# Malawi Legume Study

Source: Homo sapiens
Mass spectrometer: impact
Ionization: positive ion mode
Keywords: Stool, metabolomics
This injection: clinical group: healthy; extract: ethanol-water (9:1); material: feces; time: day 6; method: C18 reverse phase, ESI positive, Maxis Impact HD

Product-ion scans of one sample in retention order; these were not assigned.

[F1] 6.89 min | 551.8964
550.307; 46 / 549.302; 41 / 548.276; 28 / 546.508; 28 / 495.264; 32 / 493.900; 44 / 481.931; 49 / 481.380; 35
463.014; 28 / 454.279; 49 / 438.885; 41 / 350.268; 27 / 342.282; 29 / 340.210; 35 / 337.097; 30 / 313.298; 32
313.208; 61 / 311.261; 34 / 309.231; 47 / 298.927; 46 / 273.185; 32 / 216.926; 28 / 216.151; 27 / 215.999; 43
215.150; 56 / 189.061; 32 / 186.123; 100 / 184.070; 32 / 175.091; 37 / 142.021; 28 / 133.090; 37 / 117.091; 61
111.118; 32 / 101.096; 33 / 89.060; 34 / 82.946; 27

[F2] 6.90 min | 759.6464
759.638; 26 / 673.122; 2 / 575.441; 2 / 286.981; 2 / 185.076; 13 / 184.073; 100 / 158.087; 3 / 125.002; 3
119.088; 2

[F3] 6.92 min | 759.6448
759.641; 16 / 394.856; 2 / 309.124; 3 / 299.136; 2 / 186.079; 3 / 185.076; 6 / 184.074; 100 / 125.000; 5

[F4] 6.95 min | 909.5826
909.578; 100 / 907.644; 6 / 906.622; 9 / 906.139; 7 / 905.632; 9 / 905.555; 6 / 865.638; 6 / 864.560; 11
863.978; 8 / 863.560; 18 / 863.073; 6 / 859.808; 7 / 784.080; 6 / 773.978; 6 / 713.235; 6 / 692.699; 10
661.789; 6 / 590.117; 7 / 559.949; 6 / 537.202; 6 / 519.277; 6 / 465.224; 9 / 424.877; 9 / 388.803; 6
304.055; 7 / 286.986; 6 / 271.212; 6 / 255.118; 6 / 248.197; 9 / 247.170; 6 / 235.954; 7 / 226.117; 12
146.979; 6 / 140.068; 6 / 118.971; 10 / 87.045; 42

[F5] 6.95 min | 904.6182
904.614; 100 / 901.514; 17 / 863.571; 20 / 847.500; 14 / 818.600; 15 / 805.497; 13 / 764.100; 14 / 735.837; 14
708.068; 14 / 646.260; 12 / 622.183; 12 / 603.414; 14 / 595.247; 11 / 590.377; 11 / 534.410; 16 / 533.465; 25
465.801; 14 / 453.310; 13 / 447.167; 13 / 441.051; 15 / 423.172; 14 / 390.284; 24 / 377.069; 26 / 373.985; 14
334.064; 14 / 319.203; 13 / 317.060; 13 / 302.014; 14 / 278.083; 16 / 254.139; 20 / 244.007; 12 / 233.175; 12
184.075; 12 / 168.038; 16 / 99.048; 20 / 87.043; 85

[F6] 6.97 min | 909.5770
909.580; 100 / 907.552; 6 / 906.645; 12 / 906.562; 5 / 905.614; 8 / 864.588; 8 / 863.578; 17 / 721.637; 5
649.034; 6 / 603.414; 5 / 589.370; 5 / 547.346; 4 / 541.928; 6 / 531.335; 14 / 524.363; 5 / 498.010; 6
478.133; 5 / 416.851; 6 / 361.950; 6 / 342.123; 5 / 339.291; 7 / 337.224; 5 / 337.104; 10 / 290.976; 5
283.021; 10 / 270.044; 5 / 264.275; 5 / 218.189; 10 / 205.034; 5 / 203.044; 4 / 185.131; 5 / 173.019; 8
158.917; 5 / 146.984; 7 / 123.115; 6 / 87.043; 10

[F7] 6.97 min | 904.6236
904.622; 60 / 863.571; 26 / 850.026; 15 / 835.039; 12 / 833.661; 12 / 811.241; 17 / 778.593; 19 / 771.979; 15
739.457; 15 / 716.387; 13 / 702.540; 12 / 666.946; 13 / 664.810; 12 / 654.266; 15 / 647.397; 12 / 647.151; 13
632.945; 13 / 616.953; 12 / 572.114; 12 / 496.551; 17 / 494.896; 12 / 480.235; 15 / 406.030; 12 / 331.920; 13
329.087; 19 / 309.993; 14 / 293.209; 14 / 283.017; 17 / 261.170; 14 / 253.930; 12 / 250.997; 16 / 203.132; 16
183.072; 12 / 89.056; 21 / 87.044; 100 / 87.029; 15

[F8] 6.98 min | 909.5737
909.580; 100 / 907.495; 5 / 906.632; 12 / 905.659; 14 / 865.576; 6 / 864.610; 5 / 863.562; 8 / 862.232; 5
843.513; 5 / 815.434; 5 / 784.852; 7 / 781.621; 5 / 633.378; 5 / 629.508; 6 / 604.802; 5 / 603.392; 5
546.372; 5 / 537.910; 10 / 520.234; 5 / 487.922; 6 / 487.281; 6 / 407.301; 8 / 403.807; 6 / 353.940; 6
317.061; 25 / 292.213; 5 / 286.066; 6 / 283.021; 7 / 279.984; 5 / 256.119; 6 / 243.022; 6 / 242.983; 6
233.023; 7 / 203.124; 6 / 97.099; 8 / 87.042; 6

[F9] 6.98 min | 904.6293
865.021; 19 / 864.461; 14 / 863.570; 37 / 859.441; 20 / 843.024; 20 / 809.354; 13 / 756.550; 13 / 749.567; 24
741.798; 13 / 736.274; 14 / 687.284; 14 / 644.968; 13 / 643.593; 13 / 634.184; 13 / 630.879; 15 / 564.871; 20
548.301; 13 / 465.808; 13 / 398.786; 17 / 363.245; 26 / 304.973; 16 / 289.044; 18 / 228.089; 19 / 157.133; 20
141.066; 20 / 117.075; 20 / 87.044; 100 / 87.023; 24

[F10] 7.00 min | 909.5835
909.579; 100 / 907.559; 7 / 906.628; 18 / 905.648; 11 / 905.620; 9 / 863.572; 11 / 843.174; 7 / 825.619; 9
805.507; 10 / 791.799; 7 / 756.558; 9 / 705.612; 10 / 697.419; 7 / 677.482; 7 / 655.728; 7 / 574.385; 7
563.306; 7 / 562.884; 7 / 551.343; 8 / 517.074; 10 / 516.853; 9 / 507.228; 8 / 478.386; 8 / 456.282; 8
435.808; 10 / 291.017; 7 / 286.979; 7 / 283.023; 13 / 265.270; 8 / 207.011; 14 / 184.999; 7 / 164.934; 8
88.050; 9 / 87.046; 9 / 86.097; 10 / 86.056; 8

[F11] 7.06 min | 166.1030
149.082; 4 / 148.994; 6 / 125.086; 9 / 124.087; 100 / 124.065; 3 / 124.009; 6 / 108.050; 4 / 85.042; 5
84.959; 5 / 81.031; 4

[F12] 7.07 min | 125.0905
116.972; 100 / 80.040; 100

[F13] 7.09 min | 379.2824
379.279; 100 / 377.267; 15 / 377.155; 5 / 377.088; 6 / 360.011; 7 / 341.260; 5 / 334.171; 12 / 332.297; 8
306.216; 8 / 303.228; 7 / 264.260; 7 / 241.109; 7 / 219.213; 7 / 215.115; 8 / 185.081; 5 / 184.079; 12
163.142; 7 / 153.087; 6 / 151.093; 5 / 150.981; 8 / 126.104; 7 / 89.055; 5

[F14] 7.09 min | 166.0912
149.091; 7 / 148.086; 10 / 125.071; 24 / 124.089; 100 / 107.038; 11

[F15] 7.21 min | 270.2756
253.195; 47 / 252.042; 45 / 244.125; 43 / 230.140; 84 / 228.227; 78 / 227.137; 41 / 179.100; 37 / 168.036; 61
148.092; 76 / 128.062; 55 / 117.027; 45 / 97.104; 67 / 85.101; 100 / 80.947; 49

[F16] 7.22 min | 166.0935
148.086; 15 / 126.078; 8 / 125.089; 18 / 124.088; 100 / 107.059; 6

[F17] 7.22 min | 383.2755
383.280; 100 / 381.059; 6 / 325.169; 10 / 324.132; 5 / 296.156; 8 / 256.165; 6 / 253.924; 6 / 215.105; 9
184.074; 6 / 181.019; 7 / 129.052; 12 / 120.989; 5 / 87.044; 5

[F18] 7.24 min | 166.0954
166.098; 100 / 148.082; 4 / 125.090; 11 / 125.075; 8 / 124.087; 90 / 123.961; 5 / 120.083; 6 / 109.038; 4
84.962; 10 / 84.058; 4 / 83.060; 5

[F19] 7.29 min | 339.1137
337.215; 5 / 337.106; 100 / 309.094; 4 / 303.309; 8 / 283.126; 5 / 281.133; 4 / 236.967; 8 / 197.084; 6
191.180; 5 / 142.080; 9 / 124.079; 7 / 80.952; 8

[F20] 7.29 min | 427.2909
425.292; 52 / 383.352; 61 / 324.327; 61 / 318.912; 61 / 307.121; 61 / 305.171; 73 / 281.043; 64 / 258.929; 100
253.107; 52 / 206.901; 67 / 169.089; 61 / 160.057; 55 / 158.962; 52 / 135.003; 70 / 123.068; 48

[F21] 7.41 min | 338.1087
338.111; 100 / 310.897; 9 / 303.302; 6 / 284.294; 7 / 270.974; 13 / 269.061; 11 / 260.931; 6 / 252.131; 10
224.993; 6 / 211.136; 13 / 203.005; 7 / 170.995; 8 / 155.066; 6 / 154.942; 7 / 135.000; 8

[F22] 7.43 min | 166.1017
150.065; 6 / 141.064; 4 / 125.990; 4 / 125.971; 5 / 125.074; 20 / 124.087; 100 / 108.066; 6 / 107.061; 20
94.067; 9 / 84.044; 8

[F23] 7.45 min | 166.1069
149.082; 5 / 148.080; 11 / 125.093; 8 / 124.087; 100 / 108.049; 9 / 107.062; 10 / 84.957; 6 / 81.038; 4

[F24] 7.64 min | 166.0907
150.102; 4 / 149.096; 7 / 149.077; 4 / 148.087; 22 / 147.060; 5 / 126.089; 5 / 125.078; 12 / 124.086; 100
123.088; 5 / 84.042; 5 / 83.061; 5

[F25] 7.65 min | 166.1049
125.092; 4 / 125.072; 3 / 124.088; 100 / 107.061; 4 / 83.062; 3

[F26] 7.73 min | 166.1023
148.087; 17 / 124.086; 100 / 123.090; 9 / 119.980; 5 / 107.062; 13

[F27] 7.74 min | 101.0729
101.071; 100 / 99.008; 8 / 98.018; 7

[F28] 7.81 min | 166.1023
149.087; 4 / 148.085; 5 / 126.078; 6 / 125.082; 14 / 124.087; 100 / 107.066; 5 / 83.059; 5

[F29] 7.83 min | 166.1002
166.099; 100 / 149.094; 7 / 148.089; 12 / 148.050; 4 / 125.081; 14 / 125.050; 5 / 124.109; 5 / 124.087; 93
84.048; 3

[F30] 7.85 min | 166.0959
166.098; 99 / 148.091; 16 / 138.100; 5 / 126.099; 3 / 125.090; 22 / 125.069; 7 / 124.088; 100 / 119.956; 4
107.048; 4

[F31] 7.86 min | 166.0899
151.012; 5 / 150.072; 7 / 149.086; 5 / 148.086; 23 / 125.072; 13 / 124.087; 100 / 124.054; 6 / 121.079; 7
107.058; 6 / 85.040; 4 / 82.026; 5

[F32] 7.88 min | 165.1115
165.108; 38 / 148.094; 27 / 141.070; 9 / 125.085; 11 / 124.087; 100 / 110.058; 12

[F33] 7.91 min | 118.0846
118.087; 100 / 100.121; 9

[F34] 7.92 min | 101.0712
101.071; 100 / 83.088; 8

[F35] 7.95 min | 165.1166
165.115; 32 / 147.092; 5 / 130.047; 9 / 125.091; 9 / 125.076; 10 / 124.088; 100 / 123.094; 8 / 119.965; 8
107.060; 7 / 81.043; 8

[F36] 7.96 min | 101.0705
101.072; 100 / 98.007; 10

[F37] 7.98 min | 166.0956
166.099; 88 / 150.073; 4 / 149.075; 10 / 148.086; 8 / 147.067; 4 / 138.093; 5 / 125.092; 3 / 125.071; 6
124.086; 100 / 123.090; 7 / 107.058; 3 / 84.042; 5 / 81.041; 3

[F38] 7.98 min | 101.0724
101.113; 8 / 101.071; 100 / 101.050; 8 / 100.114; 21

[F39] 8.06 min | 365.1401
365.137; 100 / 363.178; 11 / 336.906; 5 / 322.913; 6 / 319.157; 8 / 292.106; 7 / 226.946; 10 / 217.265; 8
216.926; 11 / 201.112; 6 / 196.868; 5 / 184.886; 7 / 175.033; 5 / 158.965; 11 / 157.101; 9 / 101.118; 11
90.978; 10

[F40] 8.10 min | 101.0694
101.071; 100 / 98.001; 3 / 88.005; 4 / 83.086; 10
